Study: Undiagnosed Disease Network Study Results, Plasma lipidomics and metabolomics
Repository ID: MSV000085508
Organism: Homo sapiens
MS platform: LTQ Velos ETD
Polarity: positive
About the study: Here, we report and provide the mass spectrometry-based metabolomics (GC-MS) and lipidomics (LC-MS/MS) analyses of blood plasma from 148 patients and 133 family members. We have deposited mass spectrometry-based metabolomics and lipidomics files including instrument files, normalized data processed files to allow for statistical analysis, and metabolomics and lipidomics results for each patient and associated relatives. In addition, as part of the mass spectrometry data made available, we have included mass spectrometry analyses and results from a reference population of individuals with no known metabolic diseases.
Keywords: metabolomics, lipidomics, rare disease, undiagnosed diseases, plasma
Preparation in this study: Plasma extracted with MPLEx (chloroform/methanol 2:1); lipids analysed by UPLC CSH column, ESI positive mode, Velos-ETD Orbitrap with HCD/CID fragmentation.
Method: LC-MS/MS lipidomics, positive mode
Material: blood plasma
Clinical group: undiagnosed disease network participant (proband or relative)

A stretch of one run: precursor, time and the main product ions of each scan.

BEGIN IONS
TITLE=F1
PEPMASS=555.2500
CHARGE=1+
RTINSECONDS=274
497.0992 999
496.0681 875
495.0604 304
537.3214 44
END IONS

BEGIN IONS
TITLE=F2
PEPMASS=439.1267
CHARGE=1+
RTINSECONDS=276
194.9806 999
313.0791 708
383.0425 367
283.0866 41
END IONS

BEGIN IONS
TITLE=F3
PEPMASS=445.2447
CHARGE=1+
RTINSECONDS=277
445.2452 999
284.8703 292
343.1287 269
300.1461 247
427.3168 181
364.8381 136
329.6819 130
106.1097 126
127.8552 119
437.1053 116
END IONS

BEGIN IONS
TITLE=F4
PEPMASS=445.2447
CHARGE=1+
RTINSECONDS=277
427.2794 999
429.1465 523
409.2780 439
436.7445 207
428.4874 195
385.0696 190
399.2497 135
426.3550 130
381.7988 126
387.1482 124
END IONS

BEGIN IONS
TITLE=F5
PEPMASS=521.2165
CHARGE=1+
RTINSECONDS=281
503.3537 999
502.4632 802
347.1836 612
264.2896 193
504.3150 190
485.3064 168
279.1999 143
512.7330 129
329.2776 79
423.1624 77
END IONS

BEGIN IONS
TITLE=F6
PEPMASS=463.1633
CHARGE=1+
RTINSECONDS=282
463.1663 999
407.0420 901
274.9926 300
351.0122 151
445.1895 58
253.0732 54
188.9944 47
407.6602 43
END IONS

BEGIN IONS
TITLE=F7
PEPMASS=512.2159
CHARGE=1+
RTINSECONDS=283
495.2013 999
494.3274 301
183.9675 62
454.3391 56
493.4099 51
453.1682 48
END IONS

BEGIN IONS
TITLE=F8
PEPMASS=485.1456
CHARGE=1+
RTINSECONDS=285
467.2659 999
468.3165 366
476.8318 48
END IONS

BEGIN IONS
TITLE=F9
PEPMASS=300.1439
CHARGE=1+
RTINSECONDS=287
283.1640 999
282.2618 949
167.9769 207
241.0920 164
264.1417 148
207.1412 99
272.1689 97
244.2371 95
268.2411 86
265.2221 85
END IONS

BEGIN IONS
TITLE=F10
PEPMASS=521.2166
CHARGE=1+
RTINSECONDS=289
347.2491 999
503.3461 619
502.5616 259
485.3774 189
279.2908 186
521.2097 128
504.2618 91
329.2730 87
467.4478 85
264.1903 65
END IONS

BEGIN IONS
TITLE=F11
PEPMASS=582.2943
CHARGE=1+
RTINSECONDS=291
495.1900 999
439.1285 459
222.0131 380
569.3876 226
393.8588 211
580.6824 210
225.8560 203
495.0959 202
398.1411 201
207.1205 199
END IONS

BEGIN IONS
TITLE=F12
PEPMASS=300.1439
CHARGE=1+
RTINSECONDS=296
283.2138 999
282.1905 403
240.2626 109
244.2411 98
165.0810 89
258.2045 84
284.2394 78
212.1472 75
152.1060 70
254.2429 48
END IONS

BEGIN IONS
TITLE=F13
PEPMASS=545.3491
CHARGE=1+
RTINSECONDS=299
527.4437 999
513.3271 639
487.0014 450
509.1627 431
485.0027 406
447.0505 239
526.6257 223
425.3279 219
528.3409 181
357.0651 156
END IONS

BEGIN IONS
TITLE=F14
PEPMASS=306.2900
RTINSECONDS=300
288.2914 999
289.1648 754
125.0573 266
248.1582 252
251.2066 213
245.9878 200
208.1905 190
261.0220 183
271.0207 142
220.9103 138
END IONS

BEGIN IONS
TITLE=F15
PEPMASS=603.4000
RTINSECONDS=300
287.2366 999
269.2262 596
155.0102 473
361.2738 454
441.2391 367
317.0636 163
164.9299 112
189.1643 110
245.2265 98
203.1796 98
END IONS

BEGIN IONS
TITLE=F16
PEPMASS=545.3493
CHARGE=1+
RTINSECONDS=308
527.2666 999
513.3207 464
528.1573 366
485.1758 361
509.1650 307
417.2585 275
343.1246 273
495.4984 239
526.6185 207
267.0186 179
END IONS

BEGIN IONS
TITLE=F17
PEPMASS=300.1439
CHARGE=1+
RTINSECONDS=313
283.1411 999
282.2752 512
265.1436 110
168.1300 108
99.0433 90
185.9383 90
258.0961 82
284.0293 82
180.1765 79
242.1006 67
END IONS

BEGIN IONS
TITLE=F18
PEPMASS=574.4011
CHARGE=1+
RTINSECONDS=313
493.7433 999
184.0735 836
556.4443 727
413.7752 630
139.1123 524
533.0598 425
555.4661 389
95.0855 368
470.0387 349
142.9514 343
END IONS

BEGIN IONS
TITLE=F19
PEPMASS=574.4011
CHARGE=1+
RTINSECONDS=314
556.3629 999
557.1885 590
555.2849 468
538.5071 207
565.3472 178
523.3917 148
489.1110 138
515.0710 110
361.2509 103
278.1608 100
END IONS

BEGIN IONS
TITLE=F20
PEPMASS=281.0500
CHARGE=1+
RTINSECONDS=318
263.1450 999
207.0428 339
245.1508 269
206.0329 171
235.2147 112
221.2086 108
151.0188 94
222.9106 93
205.0933 88
249.0928 77
END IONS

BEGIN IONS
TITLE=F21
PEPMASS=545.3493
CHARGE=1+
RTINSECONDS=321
527.2936 999
513.4690 274
536.4302 270
419.2589 235
166.2012 223
528.2640 197
478.7453 194
485.0373 171
425.3134 160
499.5964 160
END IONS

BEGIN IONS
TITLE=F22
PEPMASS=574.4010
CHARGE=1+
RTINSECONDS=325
139.1115 999
413.7747 850
184.0737 783
493.7429 483
450.1295 375
344.0309 375
266.1152 364
564.5633 353
158.9814 352
375.1347 351
END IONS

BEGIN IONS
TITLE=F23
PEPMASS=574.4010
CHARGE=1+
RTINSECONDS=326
556.3918 999
574.4077 938
555.4321 906
557.2486 900
538.3416 235
489.1100 221
539.3336 195
511.1974 188
277.2710 187
477.1140 165
END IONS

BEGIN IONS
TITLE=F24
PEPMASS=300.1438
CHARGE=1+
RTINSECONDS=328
283.2735 999
282.2308 501
240.1794 345
269.9961 168
114.0924 103
227.0719 98
265.1817 98
208.0887 78
244.2689 78
271.7791 75
END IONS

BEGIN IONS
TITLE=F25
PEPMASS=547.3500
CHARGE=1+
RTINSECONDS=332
529.3909 999
530.3576 617
487.2644 340
448.9296 258
515.3701 170
538.3597 153
528.7141 151
285.0111 126
511.3804 103
435.3471 89
END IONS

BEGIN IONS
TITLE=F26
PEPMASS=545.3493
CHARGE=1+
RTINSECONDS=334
527.1887 999
503.2519 251
485.0091 241
453.2097 238
509.4477 234
339.3643 211
349.2660 175
399.2579 168
186.9164 143
451.4505 136
END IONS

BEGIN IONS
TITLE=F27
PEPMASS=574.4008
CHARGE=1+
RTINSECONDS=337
556.3843 999
555.3423 961
557.3023 617
537.4456 270
487.3617 202
516.2116 196
387.2256 176
489.3216 160
541.5068 154
542.3543 153
END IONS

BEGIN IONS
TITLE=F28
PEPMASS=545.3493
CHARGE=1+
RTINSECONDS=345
527.3984 999
485.1831 521
545.3535 496
184.0506 348
457.2940 245
526.3912 207
361.3928 200
408.1606 187
492.3447 178
501.0964 166
END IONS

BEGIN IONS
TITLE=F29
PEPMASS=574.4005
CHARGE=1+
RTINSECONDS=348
556.3290 999
555.3685 609
557.2750 425
452.3316 193
538.4875 191
566.0299 158
537.7154 151
511.1322 139
488.5385 137
487.4172 117
END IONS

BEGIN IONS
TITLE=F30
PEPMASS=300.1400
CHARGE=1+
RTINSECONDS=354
283.2251 999
282.2171 642
264.3257 382
254.1472 227
200.1135 210
224.0830 122
284.2144 109
258.0644 109
98.9036 105
240.2053 97
END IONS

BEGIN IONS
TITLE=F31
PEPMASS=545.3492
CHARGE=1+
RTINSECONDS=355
527.3354 999
483.3642 147
487.1415 130
526.3264 108
485.1349 100
355.2552 72
435.4277 71
377.0592 71
510.3854 70
457.0431 56
END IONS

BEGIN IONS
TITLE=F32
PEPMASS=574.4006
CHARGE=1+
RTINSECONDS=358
487.3220 999
556.5373 907
555.5381 479
488.3286 386
557.3674 253
451.5027 198
540.2115 194
514.0078 186
538.5513 178
511.0903 171
END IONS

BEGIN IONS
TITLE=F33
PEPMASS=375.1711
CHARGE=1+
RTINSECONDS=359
319.1093 999
375.1723 653
263.0469 445
END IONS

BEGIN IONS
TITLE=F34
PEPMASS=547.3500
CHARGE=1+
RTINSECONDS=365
529.3888 999
530.3215 592
487.2058 240
511.3955 199
417.3068 117
489.2932 87
515.2513 84
449.0641 73
488.1025 68
411.2617 67
END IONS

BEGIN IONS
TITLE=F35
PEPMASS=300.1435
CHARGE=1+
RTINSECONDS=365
282.2268 999
283.2779 866
241.0837 290
240.1917 249
265.1289 187
212.1923 172
286.7924 147
168.2086 145
216.1571 128
268.0345 118
END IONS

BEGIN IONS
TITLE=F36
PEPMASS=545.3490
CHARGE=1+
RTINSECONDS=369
527.3468 999
484.1663 475
184.0948 304
526.6270 288
509.3647 186
485.1471 123
528.3087 110
469.2647 109
513.0587 96
405.3614 95
END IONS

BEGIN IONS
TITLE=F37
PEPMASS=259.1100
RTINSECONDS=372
203.0468 999
259.1107 575
END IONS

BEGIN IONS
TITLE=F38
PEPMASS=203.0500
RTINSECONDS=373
185.1656 999
175.1374 832
161.0051 778
143.0793 736
133.0051 480
119.0905 453
146.9146 298
120.8824 251
192.8912 237
188.1780 221
END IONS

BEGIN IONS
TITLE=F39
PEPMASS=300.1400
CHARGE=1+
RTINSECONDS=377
283.2357 999
282.2151 754
239.9529 373
284.1830 346
215.2034 251
258.3256 209
109.0792 171
264.2646 164
254.1901 151
241.1803 138
END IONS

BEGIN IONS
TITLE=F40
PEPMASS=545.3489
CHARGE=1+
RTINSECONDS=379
184.0731 999
185.0768 211
END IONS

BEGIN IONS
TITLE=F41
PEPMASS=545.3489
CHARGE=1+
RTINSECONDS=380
527.2842 999
183.9760 678
184.9655 226
484.9525 87
526.6284 77
528.3986 62
509.4121 60
487.3625 52
END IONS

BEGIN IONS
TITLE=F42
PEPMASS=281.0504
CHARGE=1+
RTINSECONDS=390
281.0499 999
263.3265 535
206.1617 403
207.0757 395
245.1906 218
151.0692 180
267.2102 156
221.0949 154
241.1922 126
205.0862 115
END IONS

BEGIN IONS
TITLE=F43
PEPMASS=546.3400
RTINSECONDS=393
184.0732 999
185.0768 359
186.0776 216
546.3464 59
104.1068 53
END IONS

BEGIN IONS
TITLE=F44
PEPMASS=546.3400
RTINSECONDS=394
528.2938 999
183.9830 940
529.2742 461
527.3015 405
184.9879 320
185.9850 194
END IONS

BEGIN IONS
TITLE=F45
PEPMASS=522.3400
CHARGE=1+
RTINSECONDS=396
184.0732 999
185.0768 380
186.0775 277
END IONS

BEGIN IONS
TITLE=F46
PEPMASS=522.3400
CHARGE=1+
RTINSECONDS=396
504.3010 999
184.0099 828
185.0038 353
503.3476 281
186.0084 231
END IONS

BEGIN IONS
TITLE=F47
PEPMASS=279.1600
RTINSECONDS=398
149.0232 999
END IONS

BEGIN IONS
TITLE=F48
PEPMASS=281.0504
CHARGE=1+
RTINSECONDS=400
263.2418 999
269.0388 538
207.2664 425
148.9142 237
165.1187 227
235.0443 202
239.1478 193
262.2419 123
221.1008 108
96.0614 100
END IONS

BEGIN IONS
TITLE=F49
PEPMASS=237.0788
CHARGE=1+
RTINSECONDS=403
219.1910 999
104.0652 872
177.1325 352
201.1813 187
179.1512 175
119.0357 107
191.1990 101
123.0587 59
139.0392 57
161.1811 45
END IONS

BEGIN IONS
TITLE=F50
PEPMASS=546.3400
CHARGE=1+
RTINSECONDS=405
184.0731 999
104.1067 402
185.0769 346
186.0775 229
546.3448 206
105.1101 119
528.3353 87
485.2044 72
167.9798 52
END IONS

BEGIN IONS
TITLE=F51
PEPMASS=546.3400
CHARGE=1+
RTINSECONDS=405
528.3514 999
529.3549 702
527.3706 480
184.0690 257
185.0615 95
485.2938 53
END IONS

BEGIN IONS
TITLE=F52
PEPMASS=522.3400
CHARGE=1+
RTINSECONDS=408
184.0732 999
104.1068 432
185.0769 373
522.3455 282
186.0776 275
105.1100 130
504.3350 107
END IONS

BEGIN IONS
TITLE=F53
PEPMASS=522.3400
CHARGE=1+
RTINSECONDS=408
504.2680 999
503.3246 265
184.0051 237
185.0246 94
186.0167 59
502.2663 44
END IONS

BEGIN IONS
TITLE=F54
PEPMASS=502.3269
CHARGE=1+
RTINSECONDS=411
502.3342 999
443.2621 454
484.2583 188
361.2896 118
485.3279 52
END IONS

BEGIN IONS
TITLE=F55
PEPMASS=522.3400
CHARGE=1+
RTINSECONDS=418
184.0731 999
104.1067 428
185.0768 387
522.3452 286
186.0775 263
105.1100 151
461.2041 129
504.3342 113
167.9799 41
END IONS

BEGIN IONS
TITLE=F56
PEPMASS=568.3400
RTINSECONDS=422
509.2635 999
146.9818 692
568.3369 296
363.2893 278
385.2711 159
184.0732 47
END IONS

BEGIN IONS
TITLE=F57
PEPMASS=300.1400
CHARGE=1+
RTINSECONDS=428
283.1858 999
282.2948 916
284.3080 519
168.0348 356
258.0652 260
240.2580 233
144.0517 171
269.2214 157
181.8362 136
228.2638 130
END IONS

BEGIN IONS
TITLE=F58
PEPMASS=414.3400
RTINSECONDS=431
414.3365 999
301.1411 8
END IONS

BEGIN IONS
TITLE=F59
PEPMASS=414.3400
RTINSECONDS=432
397.2091 999
396.3018 657
395.2528 315
271.1022 149
326.7903 145
301.1696 141
357.1506 133
344.0619 80
287.3325 79
356.2833 79
END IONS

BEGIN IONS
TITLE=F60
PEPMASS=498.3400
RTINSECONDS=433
184.0732 999
185.0769 440
186.0777 325
498.3449 82
104.1067 41
END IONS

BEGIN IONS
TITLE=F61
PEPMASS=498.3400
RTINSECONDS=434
480.3061 999
184.0349 782
185.0261 370
479.3273 304
186.0298 233
478.3333 52
END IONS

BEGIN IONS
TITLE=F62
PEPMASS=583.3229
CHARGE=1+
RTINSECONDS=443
498.2570 999
155.0103 899
184.0736 532
104.1068 299
341.3101 260
384.8090 253
459.2529 239
421.0407 221
261.1422 211
354.7202 210
END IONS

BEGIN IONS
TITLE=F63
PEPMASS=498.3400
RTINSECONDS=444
184.0732 999
185.0768 419
186.0776 308
498.3451 243
104.1068 162
480.3358 68
105.1101 53
END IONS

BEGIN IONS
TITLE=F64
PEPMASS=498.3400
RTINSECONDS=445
480.2392 999
184.0007 388
184.9745 185
185.9733 147
478.2650 46
END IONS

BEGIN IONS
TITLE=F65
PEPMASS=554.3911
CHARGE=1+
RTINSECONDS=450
496.3398 999
104.1067 658
184.0729 640
495.2824 217
478.3312 189
372.7444 184
441.9120 156
464.4714 148
517.0959 143
134.1590 139
END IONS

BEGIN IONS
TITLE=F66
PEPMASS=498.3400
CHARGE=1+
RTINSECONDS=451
184.0732 999
104.1068 419
185.0769 370
498.3455 321
186.0776 273
105.1101 135
480.3351 106
END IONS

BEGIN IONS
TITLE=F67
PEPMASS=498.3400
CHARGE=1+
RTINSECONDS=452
480.2747 999
479.2927 529
184.0071 287
184.9640 118
104.0412 74
185.9748 67
478.3168 58
END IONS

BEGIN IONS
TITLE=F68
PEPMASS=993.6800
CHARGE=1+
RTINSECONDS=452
184.0733 999
497.3431 612
104.1068 604
498.3453 408
496.3401 406
185.0769 193
479.3324 112
105.1100 108
478.3296 68
186.0776 66
END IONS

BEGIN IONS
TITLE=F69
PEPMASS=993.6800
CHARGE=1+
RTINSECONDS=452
497.3022 999
496.3242 720
498.2689 578
600.3909 283
601.3620 236
479.2863 184
599.3498 148
478.2752 128
480.2697 108
511.2847 70
END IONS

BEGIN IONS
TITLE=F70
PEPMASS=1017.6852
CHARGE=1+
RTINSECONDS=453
184.0732 999
496.3398 286
104.1068 157
522.3556 72
478.3295 47
END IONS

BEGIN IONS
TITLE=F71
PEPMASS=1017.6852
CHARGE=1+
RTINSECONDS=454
496.3011 999
522.3242 844
625.3848 315
478.3136 179
504.3120 127
510.3265 72
679.4380 69
521.7023 63
536.3612 56
END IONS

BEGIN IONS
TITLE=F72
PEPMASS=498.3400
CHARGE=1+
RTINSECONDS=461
184.0731 999
104.1067 463
185.0768 452
498.3448 339
186.0775 313
105.1100 151
480.3359 111
437.2035 46
END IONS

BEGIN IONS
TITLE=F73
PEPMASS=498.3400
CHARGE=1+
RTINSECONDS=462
480.2987 999
184.0042 189
479.2930 135
185.0278 83
186.0261 54
104.0237 49
478.2916 41
END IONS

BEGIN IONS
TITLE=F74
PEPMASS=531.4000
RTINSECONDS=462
184.0731 999
531.4039 719
104.1067 504
185.0767 387
186.0775 277
105.1100 160
513.3943 159
END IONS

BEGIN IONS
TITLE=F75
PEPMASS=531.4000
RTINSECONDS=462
513.3783 999
512.4352 416
184.0199 251
185.0560 91
186.0559 61
END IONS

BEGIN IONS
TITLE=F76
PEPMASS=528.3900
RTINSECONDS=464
184.0732 999
104.1068 386
510.3784 51
414.3513 47
119.0998 46
353.3322 45
113.9994 41
END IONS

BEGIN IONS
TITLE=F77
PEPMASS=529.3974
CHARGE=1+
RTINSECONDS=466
184.0731 999
104.1067 421
185.0767 232
512.3911 99
105.1100 89
END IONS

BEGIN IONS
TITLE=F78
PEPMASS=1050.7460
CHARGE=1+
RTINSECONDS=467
184.0732 999
104.1068 565
522.3553 529
529.3989 524
511.3884 91
504.3451 90
END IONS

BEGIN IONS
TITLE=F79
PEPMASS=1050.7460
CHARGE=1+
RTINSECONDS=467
522.2417 999
529.2991 941
625.3170 273
632.4193 253
504.2499 163
511.2760 156
543.3120 61
528.6518 60
536.2567 59
END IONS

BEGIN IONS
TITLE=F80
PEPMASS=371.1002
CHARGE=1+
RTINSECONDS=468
285.0094 999
355.0694 863
266.9986 563
281.0508 107
149.0446 60
299.0610 53
END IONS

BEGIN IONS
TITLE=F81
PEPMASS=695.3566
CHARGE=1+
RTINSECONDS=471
184.1227 999
533.1171 840
677.3811 751
686.3577 720
559.5306 569
666.1999 483
604.1135 391
435.5257 387
549.7543 381
528.2782 340
END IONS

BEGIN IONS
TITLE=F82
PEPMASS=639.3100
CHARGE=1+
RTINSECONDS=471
583.2480 999
527.1857 283
582.2454 217
639.3113 174
526.1831 132
394.0896 80
395.0905 59
393.0861 51
END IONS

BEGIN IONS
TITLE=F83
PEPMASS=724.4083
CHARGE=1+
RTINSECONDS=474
638.2112 999
637.3461 711
706.5572 448
707.4591 358
677.1888 285
659.1280 274
256.1934 270
690.4421 258
705.4537 167
665.2859 155
END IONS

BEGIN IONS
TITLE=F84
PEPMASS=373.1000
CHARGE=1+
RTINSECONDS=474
357.0673 999
287.0066 810
268.9960 417
285.0094 234
286.0100 121
266.9984 112
283.0469 70
267.9999 67
149.0446 41
END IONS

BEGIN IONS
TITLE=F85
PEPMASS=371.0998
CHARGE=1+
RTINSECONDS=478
285.0094 999
355.0695 883
266.9987 603
281.0504 101
299.0617 66
149.0447 52
END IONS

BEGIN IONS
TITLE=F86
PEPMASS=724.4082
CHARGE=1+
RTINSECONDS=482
706.4478 999
675.3201 831
664.5373 752
639.2557 736
666.4620 629
637.1548 557
688.3912 546
621.1188 536
391.9461 460
689.2341 448
END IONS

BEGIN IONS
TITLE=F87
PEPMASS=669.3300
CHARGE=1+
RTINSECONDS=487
613.2686 999
369.1825 944
669.3315 510
557.2063 502
313.1199 279
181.0261 154
283.1092 110
245.0938 72
END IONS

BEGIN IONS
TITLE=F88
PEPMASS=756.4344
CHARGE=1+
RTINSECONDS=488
669.3307 999
613.2672 864
369.1827 390
557.1984 181
196.1846 69
645.6816 67
639.8140 66
611.8224 65
632.8176 65
573.4061 62
END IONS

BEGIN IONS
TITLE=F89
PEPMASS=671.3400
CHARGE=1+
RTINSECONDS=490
615.2751 999
370.1856 719
614.2724 624
671.3382 606
369.1826 454
559.2121 429
371.1882 418
558.2099 370
181.0261 195
313.1199 191
END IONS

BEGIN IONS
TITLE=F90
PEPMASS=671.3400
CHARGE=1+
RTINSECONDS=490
614.2939 999
615.1483 791
613.4541 165
558.1468 75
370.1088 72
369.1240 57
559.1255 51
END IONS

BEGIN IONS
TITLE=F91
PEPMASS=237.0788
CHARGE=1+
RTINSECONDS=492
219.1687 999
104.0766 384
205.2401 230
191.1745 125
172.1791 107
163.0283 91
207.1041 89
133.0762 84
137.1176 73
148.8472 67
END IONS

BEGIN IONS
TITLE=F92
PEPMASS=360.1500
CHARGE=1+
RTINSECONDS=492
283.0636 999
329.0842 305
269.0477 134
287.0593 68
END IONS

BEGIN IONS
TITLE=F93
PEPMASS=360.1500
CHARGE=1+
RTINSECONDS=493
283.0550 999
311.0124 997
343.1509 632
342.2982 290
300.8904 162
304.2024 108
340.8608 97
106.0402 75
329.0733 68
327.8132 65
END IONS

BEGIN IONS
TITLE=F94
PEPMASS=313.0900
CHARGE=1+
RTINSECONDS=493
227.0394 999
226.0433 669
225.0416 657
243.0342 529
242.0383 388
209.0287 368
241.0379 357
224.0276 275
207.0323 259
223.0273 251
END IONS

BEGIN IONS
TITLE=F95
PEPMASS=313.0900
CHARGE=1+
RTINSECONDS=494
225.0494 999
209.0435 622
224.1718 379
208.1507 346
207.2148 324
226.9688 295
223.0324 269
243.0988 233
225.9341 197
257.1466 147
END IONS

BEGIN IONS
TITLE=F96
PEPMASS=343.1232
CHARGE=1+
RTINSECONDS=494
301.1679 999
240.9326 238
324.9716 169
243.1700 128
223.1151 122
201.0596 96
224.9342 95
297.2230 85
285.0292 71
210.9329 63
END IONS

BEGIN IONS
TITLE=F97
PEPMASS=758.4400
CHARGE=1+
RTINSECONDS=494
671.2763 999
670.3038 387
669.3015 250
END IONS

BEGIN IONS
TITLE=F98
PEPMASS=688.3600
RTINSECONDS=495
184.0731 999
END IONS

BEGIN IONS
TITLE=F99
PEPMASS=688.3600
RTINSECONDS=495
671.2217 999
183.9772 190
670.3698 64
END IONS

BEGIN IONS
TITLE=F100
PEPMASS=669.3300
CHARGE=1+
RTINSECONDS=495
613.2681 999
369.1823 978
669.3311 513
557.2059 509
313.1197 285
181.0260 159
283.1090 112
245.0936 75
501.1431 40
END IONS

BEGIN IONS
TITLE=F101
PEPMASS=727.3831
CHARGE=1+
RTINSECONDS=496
669.3305 999
613.2679 779
369.1826 369
557.2006 263
248.9772 72
410.6976 66
188.0342 64
197.9375 63
398.3852 62
162.1365 59
END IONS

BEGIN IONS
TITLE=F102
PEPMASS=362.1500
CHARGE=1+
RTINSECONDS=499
313.0906 999
345.3948 731
307.1600 713
238.2991 710
314.2041 677
193.1987 593
284.1532 590
97.0913 507
342.0419 501
231.1747 329
END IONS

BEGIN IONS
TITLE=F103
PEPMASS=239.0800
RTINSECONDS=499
221.2388 999
89.1225 312
132.9595 198
193.1268 119
222.0750 88
175.1562 72
97.1234 49
END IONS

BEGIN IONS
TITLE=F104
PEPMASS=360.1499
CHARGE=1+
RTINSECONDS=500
311.2076 999
342.8547 382
283.0327 218
218.1070 207
318.8517 103
324.3428 77
END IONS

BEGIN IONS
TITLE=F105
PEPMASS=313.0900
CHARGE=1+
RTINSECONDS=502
227.0394 999
243.0342 519
225.0414 460
209.0287 391
225.0282 378
226.0432 311
207.0321 195
241.0376 194
223.0276 188
242.0382 178
END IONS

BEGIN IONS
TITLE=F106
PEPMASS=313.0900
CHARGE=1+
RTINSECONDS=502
225.1352 999
209.0992 731
243.1049 243
224.2587 179
223.2323 148
207.0616 143
281.3361 121
207.9807 120
295.2490 108
211.0854 81
END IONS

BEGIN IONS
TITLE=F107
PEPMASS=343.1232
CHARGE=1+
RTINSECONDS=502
282.2376 999
243.2023 524
255.3102 438
240.2773 355
191.1990 286
284.7650 268
127.0843 224
181.2247 219
122.8648 213
325.2963 208
END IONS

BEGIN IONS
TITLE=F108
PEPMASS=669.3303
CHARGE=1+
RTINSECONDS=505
369.1824 999
613.2682 986
557.2061 515
669.3311 510
313.1198 282
181.0260 171
283.1092 108
245.0938 78
END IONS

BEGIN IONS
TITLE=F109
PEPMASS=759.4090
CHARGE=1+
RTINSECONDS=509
401.2083 999
245.0936 176
701.3568 137
241.0624 93
371.1983 42
END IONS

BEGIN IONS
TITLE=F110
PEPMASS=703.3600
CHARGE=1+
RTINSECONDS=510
402.2119 999
401.2089 662
403.2145 467
245.0938 442
246.0971 270
241.0626 259
189.0312 204
242.0660 147
190.0345 64
247.0989 61
END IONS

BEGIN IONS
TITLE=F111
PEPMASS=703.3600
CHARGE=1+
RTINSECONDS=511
402.2307 999
401.2783 724
403.1876 311
646.3104 61
245.0721 46
END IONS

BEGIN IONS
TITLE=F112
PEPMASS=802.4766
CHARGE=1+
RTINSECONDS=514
701.2877 999
739.2540 245
709.2939 103
END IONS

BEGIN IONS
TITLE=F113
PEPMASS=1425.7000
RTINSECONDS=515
724.2927 999
723.2772 634
725.2942 561
END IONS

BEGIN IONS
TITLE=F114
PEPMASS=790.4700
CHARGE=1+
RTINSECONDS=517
703.3433 999
702.3907 472
701.3440 196
END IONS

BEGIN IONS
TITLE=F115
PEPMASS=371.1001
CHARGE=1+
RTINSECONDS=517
285.0094 999
266.9987 598
355.0695 568
241.0622 265
281.0507 120
299.0610 64
149.0448 63
END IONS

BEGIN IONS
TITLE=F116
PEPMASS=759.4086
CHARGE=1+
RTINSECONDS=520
401.2083 999
701.3552 175
245.0931 171
241.0628 97
371.1978 45
END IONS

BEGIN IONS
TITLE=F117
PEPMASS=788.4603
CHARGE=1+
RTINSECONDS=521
401.2082 999
245.0930 201
701.3562 124
241.0628 109
184.0727 60
END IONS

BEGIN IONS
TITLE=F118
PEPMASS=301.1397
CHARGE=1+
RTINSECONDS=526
301.1424 999
240.2316 38
END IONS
